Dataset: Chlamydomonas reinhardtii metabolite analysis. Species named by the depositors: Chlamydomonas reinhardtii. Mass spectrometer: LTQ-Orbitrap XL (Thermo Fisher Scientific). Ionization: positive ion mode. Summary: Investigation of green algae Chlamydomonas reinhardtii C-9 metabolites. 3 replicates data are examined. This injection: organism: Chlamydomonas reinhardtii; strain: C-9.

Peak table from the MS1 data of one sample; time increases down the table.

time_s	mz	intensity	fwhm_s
820	435.118	4.3e4	13
820	465.968	4.2e4	18
820	1123.739	3.2e4	59
820	334.161	3.0e4	18
823	1410.118	6.3e4	13
823	1051.844	4.6e4	21
823	309.131	4.3e4	64
823	1408.782	3.0e4	28
825	214.969	1.8e5	36
825	283.042	1.1e5	15
825	1409.450	1.0e5	23
825	334.928	5.4e4	28
825	919.383	4.7e4	12
825	1051.593	4.5e4	26
825	389.973	3.8e4	26
825	291.907	3.8e4	64
825	1132.738	3.1e4	25
828	457.112	7.8e4	35
828	1409.784	7.6e4	25
828	245.113	5.5e4	15
828	310.140	5.2e4	15
828	381.174	4.2e4	12
828	555.016	4.2e4	20
828	1401.454	3.8e4	28
828	227.031	3.3e4	53
828	432.905	3.0e4	28
828	1416.777	3.0e4	28
830	435.057	9.4e4	20
830	866.391	6.8e4	10
830	162.076	5.8e4	15
830	202.006	5.5e4	20
830	1191.665	4.7e4	12
830	631.263	4.6e4	10
830	874.444	3.9e4	60
830	810.453	3.7e4	59
830	253.978	3.6e4	22
830	1123.610	3.4e4	28
830	159.076	3.1e4	17
830	235.189	3.0e4	38
830	609.304	2.9e4	27
832	248.070	1.9e5	27
832	1125.543	8.6e4	12
832	269.994	7.5e4	17
832	172.094	7.5e4	12
832	843.454	7.3e4	20
832	269.113	4.7e4	17
832	1217.555	4.1e4	8
832	637.386	3.9e4	17
832	829.392	3.6e4	24
832	292.034	3.4e4	10
832	810.888	2.9e4	48
832	343.947	2.9e4	22
835	881.385	9.2e4	64
835	167.013	8.4e4	29
835	524.105	6.7e4	15
835	457.039	5.1e4	20
835	372.099	3.1e4	62
838	369.161	8.5e4	15
838	1409.116	8.2e4	28
838	780.386	7.3e4	12
838	259.129	7.2e4	15
838	414.091	6.9e4	17
838	237.187	6.0e4	22
838	866.404	5.3e4	7
840	425.176	5.8e4	20
840	697.236	4.1e4	12
840	577.234	2.9e4	12
843	258.126	1.3e5	27
843	236.160	7.7e4	19
843	236.137	7.6e4	17
843	447.158	6.3e4	24
843	352.244	4.3e4	14
843	939.478	4.3e4	20
843	1717.799	3.8e4	52
845	493.256	9.1e4	15
845	864.390	7.2e4	12
845	328.148	4.5e4	22
845	411.203	4.5e4	10
845	927.986	4.1e4	12
845	236.164	4.0e4	14
845	411.454	3.4e4	23
845	493.249	3.2e4	17
845	158.065	3.0e4	14
847	394.106	9.4e4	24
847	237.147	9.1e4	19
847	613.232	8.1e4	12
847	325.043	6.1e4	28
847	963.557	5.2e4	10
847	232.129	4.8e4	17
847	711.209	4.5e4	12
847	733.191	4.3e4	10
847	687.340	3.9e4	12
847	786.374	3.7e4	12
847	520.031	3.7e4	19
847	758.404	2.9e4	27
850	476.067	1.3e5	19
850	446.077	1.0e5	17
850	236.162	8.8e4	10
850	236.139	7.3e4	22
850	150.076	5.8e4	14
850	462.093	5.1e4	17
850	810.440	4.8e4	52
850	596.026	4.3e4	19
850	468.059	4.2e4	22
850	536.047	3.2e4	12
850	493.310	3.2e4	14
852	236.156	1.2e5	18
852	294.202	1.1e5	19
852	498.049	8.4e4	19
852	574.044	5.4e4	17
852	296.124	4.6e4	20
852	618.007	3.3e4	22
852	530.081	2.9e4	12
854	892.878	3.9e4	24
854	218.077	3.0e4	13
854	866.391	2.9e4	26
857	210.935	1.4e5	24
857	300.905	8.8e4	24
857	404.847	3.3e4	18
857	362.926	3.0e4	16
859	232.917	1.2e5	21
859	352.055	1.1e5	16
859	450.032	1.0e5	16
859	192.069	1.0e5	16
859	374.203	9.3e4	21
859	382.866	8.5e4	16
859	284.889	6.8e4	19
859	278.923	6.6e4	21
859	183.975	6.2e4	59
859	729.240	6.0e4	63
859	352.876	5.6e4	18
859	472.014	4.9e4	16
859	374.037	4.9e4	14
859	360.884	4.8e4	19
859	330.894	4.4e4	18
859	368.892	3.9e4	19
859	436.879	3.7e4	16
859	458.861	3.5e4	13
859	908.392	3.0e4	28
859	420.863	2.9e4	24
863	229.141	1.2e5	95
863	219.098	1.1e5	20
863	217.105	7.5e4	101
863	541.615	6.1e4	34
863	201.087	6.1e4	12
863	843.454	4.7e4	16
863	892.376	4.5e4	76
863	309.088	4.2e4	16
863	480.843	3.3e4	26
863	308.099	3.2e4	14
863	569.991	3.0e4	11
865	238.074	1.2e5	15
865	333.965	9.3e4	13
865	246.145	6.8e4	13
865	281.994	6.0e4	13
865	882.388	4.5e4	46
865	177.958	4.3e4	33
865	941.364	3.7e4	54
865	223.963	3.4e4	48
865	1718.802	3.2e4	82
865	919.885	3.1e4	46
869	290.001	1.6e5	13
869	214.006	1.2e5	13
869	150.065	1.2e5	13
869	363.033	9.7e4	16
869	235.186	6.9e4	194
869	175.108	5.1e4	10
869	260.012	3.8e4	13
872	297.967	1.6e5	17
872	393.007	1.3e5	11
872	379.007	1.1e5	14
872	414.989	7.2e4	14
872	275.986	4.3e4	17
872	463.890	4.2e4	14
872	512.966	3.6e4	14
876	345.889	1.5e5	11
876	481.864	1.5e5	14
876	381.929	1.4e5	17
876	365.913	1.1e5	17
876	565.826	1.1e5	14
876	497.838	1.1e5	11
876	394.981	9.0e4	14
876	331.913	7.8e4	11
876	449.874	7.6e4	14
876	633.813	6.6e4	14
876	449.916	5.6e4	17
876	415.875	5.1e4	11
876	617.839	5.0e4	14
876	701.800	4.9e4	14
876	717.774	4.9e4	14
876	571.791	4.9e4	11
876	555.817	4.7e4	14
876	503.804	4.2e4	11
876	399.901	4.2e4	20
876	433.900	4.0e4	17
876	846.629	3.2e4	17
876	723.740	3.1e4	14
876	441.908	3.0e4	14
879	830.395	1.7e5	66
879	296.813	1.7e5	24
879	526.757	1.6e5	20
879	562.797	1.6e5	24
879	594.745	1.6e5	20
879	374.808	1.5e5	17
879	516.749	1.3e5	24
879	448.762	1.3e5	24
879	662.732	1.3e5	20
879	444.794	1.1e5	20
879	646.758	1.1e5	24
879	458.770	9.6e4	17
879	214.850	9.4e4	27
879	532.723	8.2e4	20
879	848.371	8.2e4	43
879	678.706	8.0e4	17
879	730.720	7.2e4	20
879	326.845	7.0e4	30
879	746.694	7.0e4	17
879	528.755	6.7e4	17
879	610.719	6.7e4	17
879	376.806	6.5e4	17
879	596.743	6.5e4	20
879	194.118	6.3e4	282
879	450.760	5.9e4	20
879	714.746	5.5e4	20
879	830.655	5.1e4	17
879	298.811	4.9e4	20
879	668.698	4.6e4	24
879	762.668	4.4e4	17
879	460.768	4.4e4	17
879	586.735	4.2e4	20
879	664.730	4.1e4	20
879	542.731	4.1e4	14
879	1139.590	4.0e4	53
879	602.709	4.0e4	20
879	684.672	4.0e4	20
879	616.684	3.9e4	20
879	694.680	3.7e4	17
879	914.617	3.6e4	14
879	623.805	3.4e4	14
879	464.736	3.4e4	14
879	748.691	3.4e4	14
879	403.869	3.3e4	14
879	732.717	3.3e4	20
879	534.721	3.1e4	20
879	382.772	3.1e4	20
879	866.695	3.0e4	20
879	882.669	3.0e4	20
883	500.775	1.4e5	24
883	245.115	1.4e5	69
883	584.737	1.0e5	24
883	198.876	9.4e4	37
883	568.763	9.2e4	24
883	600.711	9.0e4	20
883	412.846	8.4e4	27
883	546.823	8.2e4	27
883	366.799	8.2e4	24
883	380.774	7.7e4	20
883	400.798	7.5e4	27
883	630.784	7.5e4	24
883	310.829	7.3e4	37
883	242.883	7.2e4	34
883	332.810	7.1e4	27
883	350.825	6.8e4	27
883	580.769	6.2e4	20
883	882.364	5.8e4	37
883	416.772	5.7e4	27
883	814.681	5.5e4	20
883	798.707	5.3e4	20
883	502.773	4.9e4	24
883	518.747	4.5e4	24
883	652.724	4.5e4	24
883	648.756	4.3e4	20
883	480.834	4.2e4	27
883	752.660	4.1e4	20
883	564.795	3.9e4	24
883	898.642	3.9e4	20
883	736.686	3.8e4	24
883	612.717	3.6e4	17
883	438.754	3.4e4	24
883	636.750	3.4e4	20
883	804.673	3.3e4	20
883	782.733	3.3e4	20
883	506.741	3.3e4	27
883	720.712	3.2e4	27
883	820.647	3.0e4	20
883	614.810	3.0e4	27
883	570.761	2.9e4	24
883	622.692	2.9e4	17
886	416.814	1.8e5	27
886	484.801	1.0e5	27
886	462.861	9.6e4	27
886	400.840	9.4e4	37
886	282.837	8.2e4	27
886	310.871	8.1e4	62
886	384.824	6.9e4	27
886	434.786	5.9e4	24
886	552.789	4.8e4	27
886	418.812	4.2e4	27
886	890.352	3.2e4	27
886	698.772	3.2e4	24
886	490.767	3.0e4	16
889	176.894	1.1e5	43
889	316.837	8.2e4	65
889	233.079	7.6e4	105
889	848.872	6.9e4	46
889	266.863	4.9e4	30
889	325.105	4.6e4	102
889	244.923	3.8e4	89
889	176.936	3.2e4	37
889	530.849	3.1e4	30
889	422.780	2.9e4	34
889	715.224	2.9e4	53
889	916.859	2.9e4	36
892	294.855	1.7e5	66
892	1125.637	7.4e4	95
892	841.386	6.1e4	69
892	874.377	4.8e4	92
892	557.854	4.2e4	19
892	908.351	3.6e4	46
892	657.789	3.1e4	16
892	719.811	3.0e4	13
896	415.913	1.6e5	19
896	483.901	9.7e4	19
896	499.875	9.3e4	16
896	431.887	9.2e4	16
896	353.892	8.1e4	19
896	405.905	7.9e4	23
896	467.927	7.2e4	19
896	383.965	7.1e4	23
896	567.862	6.4e4	16
896	437.853	6.0e4	16
896	505.841	5.5e4	16
896	551.888	5.2e4	19
896	583.836	4.5e4	20
896	349.924	4.4e4	19
896	573.828	4.3e4	19
896	363.900	4.3e4	16
896	417.912	4.2e4	16
896	515.849	4.1e4	16
896	451.953	3.9e4	16
896	281.937	3.9e4	13
896	535.914	3.8e4	19
896	651.824	3.6e4	16
896	641.816	3.5e4	16
896	1139.703	3.3e4	47
896	635.850	3.2e4	16
896	541.880	3.0e4	19
896	589.802	3.0e4	16
899	219.098	1.6e5	26
899	840.384	1.5e5	69
899	399.939	1.4e5	19
899	321.043	1.2e5	16
899	337.017	1.1e5	13
899	421.879	9.4e4	19
899	337.918	9.1e4	19
899	405.005	6.5e4	16
899	489.867	5.8e4	19
899	321.944	5.7e4	23
899	435.895	5.6e4	23
899	488.966	5.6e4	13
899	472.992	5.3e4	16
899	389.031	5.1e4	16
899	389.931	4.9e4	23
899	889.874	4.8e4	95
899	478.958	4.6e4	16
899	473.893	4.3e4	19
899	456.976	4.3e4	16
899	383.923	4.3e4	23
899	473.851	3.9e4	16
899	352.991	3.9e4	13
899	451.869	3.9e4	16
899	420.979	3.8e4	13
899	556.953	3.6e4	16
899	441.002	3.3e4	13
899	504.940	3.3e4	23
899	572.928	3.1e4	13
899	625.841	3.1e4	13
899	457.877	2.9e4	20
899	224.186	2.9e4	72
902	232.017	9.5e4	23
902	283.988	8.6e4	20
902	300.004	6.0e4	23
902	160.920	6.0e4	72
902	305.069	4.8e4	16
902	419.921	4.4e4	20
902	367.949	4.2e4	23
909	282.120	1.7e5	32
909	256.899	8.0e4	82
909	235.175	6.8e4	108
909	830.895	6.3e4	66
909	843.254	5.3e4	39
909	320.075	4.9e4	39
909	329.915	4.4e4	19
912	178.009	1.2e5	19
912	271.952	7.1e4	19
912	313.941	7.0e4	22
912	209.956	6.6e4	19
912	889.372	5.4e4	74
912	287.926	5.1e4	19
912	261.970	4.0e4	19
